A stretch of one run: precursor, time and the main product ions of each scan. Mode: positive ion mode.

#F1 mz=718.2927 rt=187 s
质荷比 | 相对强度
--- | ---
124.079 | 4
216.124 | 22
240.122 | 13
258.135 | 37
259.139 | 5
274.126 | 5
276.145 | 75
277.151 | 9
368.174 | 8
369.169 | 4
386.181 | 53
387.188 | 9
388.195 | 3
404.192 | 59
405.197 | 16
532.233 | 10
550.250 | 94
551.253 | 27
552.255 | 6
572.235 | 45
573.235 | 19
718.293 | 100

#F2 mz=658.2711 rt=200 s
质荷比 | 相对强度
--- | ---
152.104 | 4
156.102 | 14
180.100 | 10
198.113 | 39
199.118 | 4
214.106 | 3
216.124 | 100
217.126 | 9
308.145 | 4
326.159 | 22
327.168 | 8
344.125 | 5
344.171 | 91
345.171 | 18
346.175 | 4
411.196 | 3
472.226 | 4
490.229 | 78
491.234 | 14
512.211 | 35
513.220 | 7
658.271 | 37

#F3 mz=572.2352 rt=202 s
质荷比 | 相对强度
--- | ---
111.043 | 9
128.070 | 5
129.054 | 4
130.087 | 100
131.089 | 5
156.078 | 4
198.113 | 4
216.124 | 12
240.124 | 16
258.134 | 86
259.136 | 16
276.143 | 4
300.143 | 4
349.679 | 4
404.194 | 12
426.175 | 12
427.182 | 5
569.227 | 4
572.227 | 5

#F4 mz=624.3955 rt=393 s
质荷比 | 相对强度
--- | ---
393.971 | 2
455.988 | 2
475.995 | 2
477.990 | 4
540.006 | 11
558.016 | 4
622.029 | 100

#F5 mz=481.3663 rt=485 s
质荷比 | 相对强度
--- | ---
339.291 | 5
479.354 | 7
481.365 | 100

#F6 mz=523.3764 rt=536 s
质荷比 | 相对强度
--- | ---
184.073 | 5
463.349 | 7
464.353 | 7
521.363 | 28
523.374 | 100

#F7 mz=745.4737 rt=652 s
质荷比 | 相对强度
--- | ---
148.997 | 49
167.006 | 6
183.038 | 8
301.212 | 7
313.276 | 8
443.252 | 6
467.260 | 10
489.236 | 6
575.509 | 23
576.501 | 42
577.505 | 13
599.501 | 22
601.513 | 14
603.538 | 6
619.465 | 11
620.463 | 5
621.487 | 20
622.493 | 6
623.499 | 17
743.455 | 8
745.474 | 100

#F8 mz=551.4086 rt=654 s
质荷比 | 相对强度
--- | ---
282.277 | 2
505.201 | 2
505.366 | 100
506.369 | 32
507.369 | 5
536.519 | 2
551.406 | 31

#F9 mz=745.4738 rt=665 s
质荷比 | 相对强度
--- | ---
148.998 | 44
170.983 | 7
301.215 | 6
467.250 | 13
489.232 | 6
575.500 | 11
597.482 | 7
599.505 | 6
601.514 | 11
619.464 | 11
620.471 | 9
621.484 | 23
622.497 | 6
623.496 | 5
623.525 | 6
743.471 | 9
745.475 | 100

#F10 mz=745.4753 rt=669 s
质荷比 | 相对强度
--- | ---
148.997 | 30
301.210 | 5
465.234 | 5
467.260 | 11
489.234 | 8
490.233 | 4
575.512 | 8
597.491 | 5
599.503 | 8
601.527 | 6
619.470 | 13
620.476 | 8
621.483 | 13
623.500 | 10
743.469 | 4
745.474 | 100

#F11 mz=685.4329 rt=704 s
质荷比 | 相对强度
--- | ---
685.435 | 100

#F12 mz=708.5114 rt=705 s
质荷比 | 相对强度
--- | ---
439.203 | 8
440.215 | 3
495.265 | 55
496.270 | 19
497.277 | 5
551.330 | 86
552.332 | 26
553.336 | 3
607.391 | 100
608.398 | 46
609.399 | 10
663.452 | 82
664.388 | 4
664.459 | 38
665.465 | 10
687.474 | 3
705.791 | 2
708.517 | 2

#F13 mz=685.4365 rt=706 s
质荷比 | 相对强度
--- | ---
685.214 | 1
685.436 | 100

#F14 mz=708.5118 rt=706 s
质荷比 | 相对强度
--- | ---
439.203 | 9
440.206 | 3
495.267 | 67
496.268 | 20
497.270 | 3
551.329 | 87
552.335 | 31
553.334 | 5
607.390 | 96
608.396 | 48
609.398 | 6
663.454 | 100
664.455 | 42
665.459 | 7
708.516 | 3

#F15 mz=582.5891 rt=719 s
质荷比 | 相对强度
--- | ---
281.297 | 24
282.280 | 100
283.284 | 18
299.306 | 58
300.310 | 12
537.534 | 19
538.539 | 7

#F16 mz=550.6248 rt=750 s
质荷比 | 相对强度
--- | ---
254.290 | 5
282.321 | 8
550.631 | 100

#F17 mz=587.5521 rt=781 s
质荷比 | 相对强度
--- | ---
216.927 | 2
587.549 | 100

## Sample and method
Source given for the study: food metagenome
Mass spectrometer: maXis
Study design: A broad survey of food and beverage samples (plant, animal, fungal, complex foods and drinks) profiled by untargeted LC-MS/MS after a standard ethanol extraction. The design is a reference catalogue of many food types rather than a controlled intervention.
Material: Fig_dried_uncooked
Method: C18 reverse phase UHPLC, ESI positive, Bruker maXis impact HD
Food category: food_source_plant
Setting: solid material, frozen
Extract: ethanol-water (19:1)
Study: GFOP - Food - Beverage - Data set 1
